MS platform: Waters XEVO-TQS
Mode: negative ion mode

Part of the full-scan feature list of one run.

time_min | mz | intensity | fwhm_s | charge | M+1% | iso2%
6.59 | 255.904 | 1.2e7 | 31 | - | - | -
6.59 | 280.866 | 9.7e6 | 49 | - | - | -
6.59 | 582.715 | 9.6e6 | 39 | - | - | -
6.59 | 582.523 | 8.8e6 | 39 | - | - | -
6.59 | 582.843 | 8.7e6 | 37 | - | - | -
6.59 | 582.779 | 7.7e6 | 43 | - | - | -
6.59 | 224.734 | 6.0e6 | 73 | - | - | -
6.59 | 281.187 | 5.0e6 | 29 | - | - | -
6.63 | 255.520 | 1.8e7 | 27 | - | - | -
6.63 | 255.712 | 1.6e7 | 29 | - | - | -
6.63 | 583.035 | 8.3e6 | 29 | - | - | -
6.63 | 256.353 | 7.6e6 | 18 | - | - | -
6.63 | 135.767 | 5.3e6 | 27 | - | - | -
6.63 | 281.315 | 5.1e6 | 16 | - | - | -
6.63 | 132.183 | 4.5e6 | 16 | - | - | -
6.66 | 256.032 | 9.9e6 | 39 | - | - | -
6.66 | 810.765 | 7.4e6 | 27 | - | - | -
6.66 | 279.010 | 7.2e6 | 10 | - | - | -
6.66 | 582.395 | 6.4e6 | 35 | - | - | -
6.66 | 842.575 | 6.1e6 | 18 | - | - | -
6.66 | 824.462 | 5.5e6 | 10 | - | - | -
6.66 | 824.654 | 5.2e6 | 10 | - | - | -
6.70 | 810.381 | 7.6e6 | 18 | - | - | -
6.70 | 810.509 | 7.3e6 | 31 | - | - | -
6.70 | 257.569 | 7.0e6 | 18 | - | - | -
6.70 | 810.701 | 6.5e6 | 14 | - | - | -
6.70 | 804.300 | 6.0e6 | 24 | - | - | -
6.70 | 830.863 | 5.6e6 | 10 | - | - | -
6.70 | 831.311 | 5.3e6 | 20 | - | - | -
6.70 | 790.731 | 5.3e6 | 10 | - | - | -
6.70 | 136.023 | 4.9e6 | 14 | - | - | -
6.73 | 312.357 | 2.5e7 | 14 | - | - | -
6.73 | 312.933 | 2.4e7 | 14 | - | - | -
6.73 | 312.421 | 2.1e7 | 18 | - | - | -
6.73 | 313.125 | 1.7e7 | 12 | - | - | -
6.73 | 282.851 | 1.5e7 | 47 | - | - | -
6.73 | 313.189 | 1.4e7 | 12 | - | - | -
6.73 | 282.659 | 1.2e7 | 47 | - | - | -
6.73 | 230.494 | 8.6e6 | 45 | - | - | -
6.73 | 313.317 | 8.4e6 | 8 | - | - | -
6.73 | 278.882 | 7.8e6 | 14 | - | - | -
6.73 | 810.573 | 7.7e6 | 18 | - | - | -
6.73 | 135.127 | 7.4e6 | 43 | - | - | -
6.73 | 388.907 | 7.1e6 | 12 | - | - | -
6.73 | 234.911 | 6.9e6 | 53 | - | - | -
6.73 | 257.313 | 6.7e6 | 14 | - | - | -
6.73 | 842.511 | 6.6e6 | 20 | - | - | -
6.73 | 388.779 | 6.4e6 | 12 | - | - | -
6.73 | 230.942 | 6.0e6 | 16 | - | - | -
6.73 | 253.216 | 5.7e6 | 18 | - | - | -
6.73 | 388.971 | 5.4e6 | 10 | - | - | -
6.73 | 253.664 | 5.1e6 | 22 | - | - | -
6.73 | 790.411 | 4.9e6 | 8 | - | - | -
6.76 | 283.043 | 1.9e7 | 47 | - | - | -
6.76 | 313.061 | 1.8e7 | 14 | - | - | -
6.76 | 282.915 | 1.7e7 | 51 | - | - | -
6.76 | 282.723 | 1.7e7 | 35 | - | - | -
6.76 | 282.979 | 1.7e7 | 49 | - | - | -
6.76 | 282.787 | 1.5e7 | 29 | - | - | -
6.76 | 282.595 | 1.0e7 | 51 | - | - | -
6.76 | 810.637 | 7.7e6 | 22 | - | - | -
6.76 | 253.280 | 7.5e6 | 22 | - | - | -
6.76 | 232.159 | 7.0e6 | 43 | - | - | -
6.76 | 253.600 | 6.8e6 | 12 | - | - | -
6.76 | 278.818 | 6.2e6 | 10 | - | - | -
6.76 | 224.478 | 5.9e6 | 37 | - | - | -
6.76 | 257.441 | 5.5e6 | 31 | - | - | -
6.76 | 842.447 | 5.3e6 | 16 | - | - | -
6.76 | 224.862 | 4.3e6 | 14 | - | - | -
6.80 | 283.107 | 1.8e7 | 27 | - | - | -
6.80 | 283.299 | 1.6e7 | 29 | - | - | -
6.80 | 283.235 | 1.5e7 | 53 | - | - | -
6.80 | 283.363 | 1.4e7 | 37 | - | - | -
6.80 | 283.427 | 1.0e7 | 43 | - | - | -
6.80 | 282.531 | 8.8e6 | 37 | - | - | -
6.80 | 136.855 | 6.8e6 | 39 | - | - | -
6.83 | 283.171 | 1.8e7 | 51 | - | - | -
6.83 | 283.491 | 9.8e6 | 37 | - | - | -
6.83 | 133.143 | 8.5e6 | 65 | - | - | -
6.87 | 268.770 | 7.2e6 | 75 | - | - | -
6.90 | 326.438 | 2.5e7 | 10 | - | - | -
6.90 | 327.014 | 2.4e7 | 12 | - | - | -
6.90 | 326.950 | 2.3e7 | 12 | - | - | -
6.90 | 326.822 | 2.2e7 | 12 | - | - | -
6.90 | 326.502 | 2.2e7 | 12 | - | - | -
6.90 | 326.886 | 2.2e7 | 12 | - | - | -
6.90 | 326.630 | 2.1e7 | 12 | - | - | -
6.90 | 326.566 | 1.8e7 | 14 | - | - | -
6.90 | 229.022 | 7.0e6 | 39 | - | - | -
6.90 | 253.344 | 6.4e6 | 51 | - | - | -
6.90 | 169.946 | 4.9e6 | 8 | - | - | -
6.93 | 327.142 | 2.2e7 | 12 | - | - | -
6.93 | 327.206 | 2.1e7 | 12 | - | - | -
6.93 | 326.694 | 2.1e7 | 12 | - | - | -
6.93 | 326.758 | 1.9e7 | 14 | - | - | -
6.93 | 327.270 | 1.8e7 | 12 | - | - | -
6.93 | 327.334 | 1.4e7 | 10 | - | - | -
6.93 | 327.398 | 7.1e6 | 12 | - | - | -
6.97 | 293.027 | 2.3e7 | 6 | - | - | -
6.97 | 293.091 | 2.2e7 | 6 | - | - | -
6.97 | 292.835 | 2.1e7 | 6 | - | - | -
6.97 | 292.899 | 2.0e7 | 8 | - | - | -
6.97 | 292.771 | 1.9e7 | 8 | - | - | -
6.97 | 293.219 | 1.9e7 | 6 | - | - | -
6.97 | 292.579 | 1.8e7 | 8 | - | - | -
6.97 | 292.707 | 1.8e7 | 8 | - | - | -
6.97 | 292.643 | 1.8e7 | 8 | - | - | -
6.97 | 293.155 | 1.7e7 | 6 | - | - | -
6.97 | 292.963 | 1.6e7 | 8 | - | - | -
6.97 | 402.732 | 9.2e6 | 12 | - | - | -
6.97 | 263.137 | 7.4e6 | 53 | - | - | -
6.97 | 232.991 | 5.8e6 | 18 | - | - | -
6.97 | 253.408 | 5.5e6 | 37 | - | - | -
6.97 | 221.662 | 5.0e6 | 8 | - | - | -
7.00 | 182.235 | 7.0e6 | 27 | - | - | -
7.00 | 418.862 | 4.9e6 | 18 | - | - | -
7.00 | 418.606 | 4.7e6 | 20 | - | - | -
7.00 | 221.598 | 4.5e6 | 24 | - | - | -
7.04 | 229.086 | 6.0e6 | 37 | - | - | -
7.04 | 418.669 | 5.4e6 | 14 | - | - | -
7.07 | 280.738 | 5.6e6 | 24 | - | - | -
7.10 | 340.263 | 2.5e7 | 10 | - | - | -
7.10 | 338.407 | 2.4e7 | 10 | - | - | -
7.10 | 340.327 | 2.2e7 | 12 | - | - | -
7.10 | 340.391 | 2.0e7 | 14 | - | - | -
7.10 | 340.455 | 1.8e7 | 12 | - | - | -
7.10 | 340.839 | 1.5e7 | 10 | - | - | -
7.10 | 340.711 | 1.5e7 | 8 | - | - | -
7.10 | 341.095 | 1.5e7 | 12 | - | - | -
7.10 | 340.583 | 1.5e7 | 10 | - | - | -
7.10 | 340.519 | 1.3e7 | 8 | - | - | -
7.10 | 341.031 | 1.3e7 | 14 | - | - | -
7.10 | 340.647 | 1.3e7 | 14 | - | - | -
7.10 | 341.287 | 9.7e6 | 8 | - | - | -
7.10 | 218.974 | 8.6e6 | 112 | - | - | -
7.10 | 230.558 | 5.7e6 | 18 | - | - | -
7.10 | 269.090 | 5.0e6 | 18 | - | - | -
7.14 | 340.903 | 1.5e7 | 12 | - | - | -
7.14 | 340.967 | 1.4e7 | 14 | - | - | -
7.14 | 340.775 | 1.4e7 | 10 | - | - | -
7.14 | 341.223 | 9.7e6 | 8 | - | - | -
7.14 | 341.159 | 9.1e6 | 12 | - | - | -
7.14 | 247.456 | 6.9e6 | 43 | - | - | -
7.17 | 228.574 | 7.9e6 | 29 | - | - | -
7.17 | 228.958 | 6.7e6 | 41 | - | - | -
7.24 | 347.048 | 6.6e6 | 27 | - | - | -
7.24 | 336.871 | 6.6e6 | 22 | - | - | -
7.24 | 346.728 | 6.2e6 | 18 | - | - | -
7.24 | 809.613 | 6.2e6 | 14 | - | - | -
7.27 | 810.765 | 7.6e6 | 37 | - | - | -
7.27 | 268.641 | 7.3e6 | 31 | - | - | -
7.31 | 833.999 | 2.0e7 | 49 | - | - | -
7.31 | 810.061 | 1.4e7 | 53 | - | - | -
7.31 | 835.087 | 1.1e7 | 41 | - | - | -
7.31 | 224.926 | 6.7e6 | 14 | - | - | -
7.31 | 268.833 | 6.0e6 | 41 | - | - | -
7.31 | 136.791 | 5.9e6 | 16 | - | - | -
7.34 | 834.255 | 1.8e7 | 45 | - | - | -
7.34 | 834.319 | 1.8e7 | 43 | - | - | -
7.34 | 809.997 | 1.6e7 | 51 | - | - | -
7.34 | 834.447 | 1.4e7 | 45 | - | - | -
7.34 | 833.743 | 1.2e7 | 43 | - | - | -
7.34 | 834.895 | 1.2e7 | 33 | - | - | -
7.34 | 834.511 | 1.2e7 | 35 | - | - | -
7.34 | 810.381 | 1.1e7 | 43 | - | - | -
7.34 | 833.679 | 1.1e7 | 47 | - | - | -
7.34 | 810.573 | 9.9e6 | 27 | - | - | -
7.34 | 224.798 | 7.6e6 | 33 | - | - | -
7.34 | 260.449 | 7.3e6 | 12 | - | - | -
7.34 | 268.962 | 6.4e6 | 33 | - | - | -
7.34 | 136.727 | 5.8e6 | 14 | - | - | -
7.34 | 247.712 | 5.6e6 | 16 | - | - | -
7.34 | 246.432 | 5.3e6 | 24 | - | - | -
7.34 | 228.446 | 4.9e6 | 27 | - | - | -
7.38 | 834.191 | 2.0e7 | 43 | - | - | -
7.38 | 810.125 | 1.4e7 | 57 | - | - | -
7.38 | 835.215 | 1.2e7 | 43 | - | - | -
7.38 | 834.831 | 1.1e7 | 43 | - | - | -
7.38 | 219.038 | 9.3e6 | 104 | - | - | -
7.38 | 835.343 | 8.9e6 | 31 | - | - | -
7.38 | 833.615 | 7.4e6 | 35 | - | - | -
7.38 | 224.414 | 6.7e6 | 47 | - | - | -
7.38 | 221.790 | 6.6e6 | 16 | - | - | -
7.38 | 835.535 | 5.8e6 | 22 | - | - | -
7.38 | 136.919 | 5.5e6 | 16 | - | - | -
7.41 | 712.197 | 1.9e7 | 12 | - | - | -
7.41 | 810.317 | 1.3e7 | 47 | - | - | -
7.41 | 835.151 | 1.1e7 | 37 | - | - | -
7.41 | 809.677 | 1.0e7 | 35 | - | - | -
7.41 | 390.571 | 8.1e6 | 27 | - | - | -
7.41 | 296.996 | 6.7e6 | 35 | - | - | -
7.44 | 833.935 | 1.9e7 | 43 | - | - | -
7.44 | 834.383 | 1.6e7 | 37 | - | - | -
7.44 | 810.189 | 1.4e7 | 55 | - | - | -
7.44 | 834.575 | 1.2e7 | 24 | - | - | -
7.44 | 835.023 | 1.2e7 | 41 | - | - | -
7.44 | 834.767 | 1.1e7 | 45 | - | - | -
7.44 | 834.703 | 1.1e7 | 39 | - | - | -
7.44 | 224.606 | 9.4e6 | 86 | - | - | -
7.44 | 223.582 | 9.0e6 | 75 | - | - | -
7.44 | 297.124 | 8.8e6 | 35 | - | - | -
7.44 | 246.624 | 8.3e6 | 43 | - | - | -
7.44 | 811.021 | 7.9e6 | 37 | - | - | -
7.44 | 811.277 | 7.7e6 | 29 | - | - | -
7.44 | 810.637 | 7.4e6 | 31 | - | - | -
7.44 | 223.966 | 7.2e6 | 16 | - | - | -
7.44 | 246.560 | 7.1e6 | 41 | - | - | -
7.44 | 836.047 | 7.0e6 | 22 | - | - | -
7.48 | 834.127 | 2.2e7 | 35 | - | - | -
7.48 | 834.063 | 1.9e7 | 43 | - | - | -
7.48 | 833.807 | 1.6e7 | 43 | - | - | -
7.48 | 833.871 | 1.6e7 | 47 | - | - | -
7.48 | 834.959 | 1.2e7 | 45 | - | - | -
7.48 | 834.639 | 1.1e7 | 35 | - | - | -
7.48 | 810.445 | 1.0e7 | 35 | - | - | -
7.48 | 835.279 | 1.0e7 | 43 | - | - | -
7.48 | 811.085 | 9.6e6 | 39 | - | - | -
7.48 | 810.957 | 8.9e6 | 41 | - | - | -
7.48 | 810.701 | 7.9e6 | 37 | - | - | -
7.48 | 170.138 | 6.7e6 | 20 | - | - | -
7.48 | 812.237 | 6.1e6 | 20 | - | - | -
7.51 | 810.253 | 1.3e7 | 49 | - | - | -
7.51 | 811.213 | 8.4e6 | 24 | - | - | -
7.51 | 811.149 | 7.9e6 | 18 | - | - | -
7.51 | 246.816 | 7.7e6 | 37 | - | - | -
7.51 | 246.688 | 7.0e6 | 61 | - | - | -
7.51 | 135.831 | 6.7e6 | 77 | - | - | -
7.51 | 156.120 | 6.5e6 | 43 | - | - | -
7.51 | 246.880 | 6.1e6 | 31 | - | - | -
7.55 | 810.829 | 8.8e6 | 63 | - | - | -
7.55 | 810.893 | 8.2e6 | 49 | - | - | -
7.55 | 163.161 | 7.9e6 | 53 | - | - | -
7.55 | 223.326 | 7.1e6 | 29 | - | - | -
7.55 | 296.676 | 7.0e6 | 31 | - | - | -
7.55 | 135.127 | 6.8e6 | 20 | - | - | -
7.58 | 218.461 | 7.5e6 | 73 | - | - | -
7.58 | 218.397 | 7.3e6 | 47 | - | - | -
7.58 | 246.752 | 6.8e6 | 51 | - | - | -
7.61 | 163.033 | 1.3e7 | 61 | - | - | -
7.61 | 162.649 | 1.3e7 | 75 | - | - | -
7.61 | 170.074 | 9.2e6 | 55 | - | - | -
7.65 | 162.713 | 1.7e7 | 80 | - | - | -
7.65 | 162.521 | 1.3e7 | 59 | - | - | -
7.65 | 169.818 | 9.6e6 | 57 | - | - | -
7.65 | 162.393 | 9.5e6 | 57 | - | - | -
7.65 | 162.457 | 9.0e6 | 120 | - | - | -
7.65 | 170.010 | 8.5e6 | 57 | - | - | -
7.65 | 181.018 | 8.5e6 | 55 | - | - | -
7.65 | 135.767 | 8.2e6 | 37 | - | - | -
7.65 | 162.329 | 8.0e6 | 45 | - | - | -
7.65 | 136.087 | 7.4e6 | 45 | - | - | -
7.68 | 620.926 | 2.1e7 | 6 | - | - | -
7.68 | 620.798 | 1.9e7 | 14 | - | - | -
7.68 | 620.606 | 1.8e7 | 8 | - | - | -
7.68 | 620.734 | 1.7e7 | 18 | - | - | -
7.68 | 620.862 | 1.7e7 | 16 | - | - | -
7.68 | 620.670 | 1.6e7 | 14 | - | - | -
7.68 | 620.478 | 1.4e7 | 16 | - | - | -
7.68 | 226.910 | 1.3e7 | 10 | - | - | -
7.68 | 226.718 | 1.2e7 | 14 | - | - | -
7.68 | 226.782 | 9.7e6 | 20 | - | - | -
7.71 | 169.562 | 9.3e6 | 51 | - | - | -
7.71 | 135.639 | 7.8e6 | 45 | - | - | -
7.71 | 261.025 | 7.6e6 | 12 | - | - | -
7.75 | 223.902 | 9.1e6 | 41 | - | - | -
7.78 | 584.443 | 2.2e7 | 75 | - | - | -
7.78 | 223.710 | 1.1e7 | 59 | - | - | -
7.78 | 391.147 | 9.9e6 | 57 | - | - | -
7.78 | 230.814 | 8.5e6 | 10 | - | - | -
7.78 | 218.525 | 8.4e6 | 67 | - | - | -
7.82 | 253.344 | 2.3e7 | 35 | - | - | -
7.82 | 256.032 | 1.7e7 | 16 | - | - | -
7.82 | 256.096 | 1.5e7 | 16 | - | - | -
7.82 | 256.289 | 1.2e7 | 16 | - | - | -
7.85 | 253.152 | 2.5e7 | 10 | - | - | -
7.85 | 253.280 | 2.3e7 | 12 | - | - | -
7.85 | 253.088 | 2.2e7 | 16 | - | - | -
7.85 | 586.491 | 1.8e7 | 77 | - | - | -
7.85 | 253.408 | 1.6e7 | 22 | - | - | -
7.85 | 586.811 | 1.6e7 | 47 | - | - | -
7.85 | 586.619 | 1.4e7 | 77 | - | - | -
7.85 | 253.472 | 1.3e7 | 41 | - | - | -
7.85 | 132.311 | 1.1e7 | 57 | - | - | -
7.85 | 180.378 | 1.1e7 | 61 | - | - | -
7.85 | 390.699 | 1.0e7 | 51 | - | - | -
7.85 | 587.259 | 1.0e7 | 20 | - | - | -
7.85 | 313.125 | 7.9e6 | 41 | - | - | -
7.88 | 278.818 | 1.5e7 | 20 | - | - | -
7.88 | 278.690 | 1.5e7 | 20 | - | - | -
7.88 | 283.107 | 1.3e7 | 18 | - | - | -
7.88 | 282.979 | 1.3e7 | 16 | - | - | -
7.88 | 283.235 | 1.2e7 | 22 | - | - | -
7.88 | 157.273 | 9.3e6 | 104 | - | - | -
7.92 | 634.687 | 1.7e7 | 8 | - | - | -
7.92 | 634.559 | 1.6e7 | 12 | - | - | -
7.92 | 634.751 | 1.5e7 | 8 | - | - | -
7.92 | 283.171 | 1.3e7 | 27 | - | - | -
7.92 | 282.915 | 1.3e7 | 22 | - | - | -
7.92 | 162.585 | 1.1e7 | 63 | - | - | -
7.92 | 282.723 | 1.0e7 | 14 | - | - | -
7.92 | 253.728 | 9.7e6 | 12 | - | - | -
7.95 | 809.933 | 1.7e7 | 53 | - | - | -
7.95 | 809.741 | 1.5e7 | 22 | - | - | -
7.95 | 260.641 | 1.4e7 | 80 | - | - | -
7.95 | 283.299 | 1.3e7 | 24 | - | - | -
7.95 | 282.787 | 1.2e7 | 22 | - | - | -
7.95 | 283.043 | 1.1e7 | 35 | - | - | -
7.99 | 378.282 | 2.2e7 | 35 | - | - | -
7.99 | 734.663 | 2.2e7 | 12 | - | - | -
7.99 | 391.019 | 1.2e7 | 59 | - | - | -
8.02 | 234.463 | 1.6e7 | 35 | - | - | -
8.02 | 180.954 | 1.3e7 | 35 | - | - | -
8.05 | 712.517 | 2.3e7 | 8 | - | - | -
8.05 | 712.709 | 2.1e7 | 10 | - | - | -
8.05 | 712.901 | 2.1e7 | 10 | - | - | -
8.05 | 712.581 | 2.0e7 | 10 | - | - | -
8.05 | 712.645 | 1.9e7 | 10 | - | - | -
8.05 | 157.849 | 1.5e7 | 77 | - | - | -
8.05 | 234.911 | 1.4e7 | 37 | - | - | -
8.05 | 162.905 | 1.3e7 | 73 | - | - | -
8.05 | 162.969 | 1.1e7 | 73 | - | - | -
8.09 | 377.642 | 2.4e7 | 35 | - | - | -
8.09 | 378.410 | 1.8e7 | 35 | - | - | -
8.09 | 157.529 | 1.4e7 | 104 | - | - | -
8.09 | 378.794 | 1.2e7 | 14 | - | - | -
8.12 | 762.761 | 2.4e7 | 12 | - | - | -
8.12 | 762.505 | 2.4e7 | 8 | - | - | -
8.12 | 378.346 | 2.3e7 | 33 | - | - | -
8.12 | 586.427 | 2.3e7 | 82 | - | - | -
8.12 | 232.735 | 2.2e7 | 41 | - | - | -
8.12 | 762.569 | 2.2e7 | 8 | - | - | -
8.12 | 762.441 | 2.1e7 | 10 | - | - | -
8.12 | 762.377 | 2.1e7 | 8 | - | - | -
8.12 | 762.313 | 2.0e7 | 10 | - | - | -
8.12 | 762.889 | 1.9e7 | 12 | - | - | -
8.12 | 586.555 | 1.7e7 | 77 | - | - | -
8.12 | 155.992 | 1.7e7 | 94 | - | - | -
8.12 | 740.615 | 1.5e7 | 10 | - | - | -
8.12 | 157.721 | 1.5e7 | 88 | - | - | -
8.12 | 378.474 | 1.5e7 | 31 | - | - | -
8.12 | 155.416 | 1.5e7 | 137 | - | - | -
8.12 | 260.833 | 1.5e7 | 86 | - | - | -
8.12 | 260.897 | 1.2e7 | 90 | - | - | -
8.12 | 169.434 | 1.1e7 | 53 | - | - | -
8.16 | 232.799 | 2.3e7 | 20 | - | - | -
8.16 | 586.939 | 2.2e7 | 27 | - | - | -
8.16 | 232.543 | 2.2e7 | 37 | - | - | -
8.16 | 587.067 | 2.1e7 | 31 | - | - | -
8.16 | 132.695 | 2.0e7 | 106 | - | - | -
8.16 | 132.951 | 2.0e7 | 171 | - | - | -
8.16 | 134.871 | 2.0e7 | 122 | - | - | -
8.16 | 586.683 | 1.9e7 | 73 | - | - | -
8.16 | 234.591 | 1.8e7 | 45 | - | - | -
8.16 | 134.935 | 1.8e7 | 100 | - | - | -
8.16 | 587.195 | 1.8e7 | 35 | - | - | -
8.16 | 155.864 | 1.7e7 | 137 | - | - | -
8.16 | 134.999 | 1.7e7 | 124 | - | - | -
8.16 | 157.657 | 1.7e7 | 67 | - | - | -
8.16 | 232.927 | 1.7e7 | 35 | - | - | -
8.16 | 587.003 | 1.6e7 | 33 | - | - | -
8.16 | 234.783 | 1.5e7 | 29 | - | - | -
8.16 | 156.056 | 1.5e7 | 49 | - | - | -
8.16 | 257.441 | 1.5e7 | 22 | - | - | -
8.16 | 232.159 | 1.4e7 | 43 | - | - | -
8.16 | 135.063 | 1.4e7 | 61 | - | - | -
8.16 | 234.847 | 1.4e7 | 45 | - | - | -
8.16 | 232.223 | 1.4e7 | 47 | - | - | -
8.16 | 133.079 | 1.3e7 | 12 | - | - | -
8.16 | 230.558 | 1.3e7 | 37 | - | - | -
8.16 | 230.750 | 1.2e7 | 31 | - | - | -
8.16 | 260.769 | 1.2e7 | 90 | - | - | -
8.16 | 157.977 | 1.2e7 | 106 | - | - | -
8.19 | 232.479 | 2.4e7 | 33 | - | - | -
8.19 | 134.679 | 2.3e7 | 94 | - | - | -
8.19 | 132.823 | 2.2e7 | 106 | - | - | -
8.19 | 134.551 | 2.2e7 | 84 | - | - | -
8.19 | 232.415 | 2.2e7 | 37 | - | - | -
8.19 | 134.743 | 2.2e7 | 104 | - | - | -
8.19 | 232.351 | 2.1e7 | 35 | - | - | -
8.19 | 232.287 | 2.1e7 | 35 | - | - | -
8.19 | 134.807 | 2.1e7 | 98 | - | - | -
8.19 | 178.970 | 2.1e7 | 80 | - | - | -
8.19 | 234.527 | 2.1e7 | 22 | - | - | -
8.19 | 134.615 | 2.0e7 | 114 | - | - | -
8.19 | 587.131 | 2.0e7 | 27 | - | - | -
8.19 | 132.567 | 2.0e7 | 116 | - | - | -
8.19 | 132.631 | 2.0e7 | 108 | - | - | -
8.19 | 232.863 | 2.0e7 | 45 | - | - | -
8.19 | 132.503 | 1.9e7 | 106 | - | - | -
8.19 | 132.887 | 1.9e7 | 104 | - | - | -
8.19 | 134.487 | 1.9e7 | 102 | - | - | -
8.19 | 132.439 | 1.8e7 | 77 | - | - | -
8.19 | 134.423 | 1.8e7 | 94 | - | - | -
8.19 | 155.928 | 1.7e7 | 96 | - | - | -
8.19 | 134.359 | 1.7e7 | 80 | - | - | -
8.19 | 586.875 | 1.7e7 | 39 | - | - | -
8.19 | 234.655 | 1.7e7 | 39 | - | - | -
8.19 | 586.747 | 1.6e7 | 33 | - | - | -
8.19 | 234.399 | 1.6e7 | 43 | - | - | -
8.19 | 234.335 | 1.5e7 | 31 | - | - | -
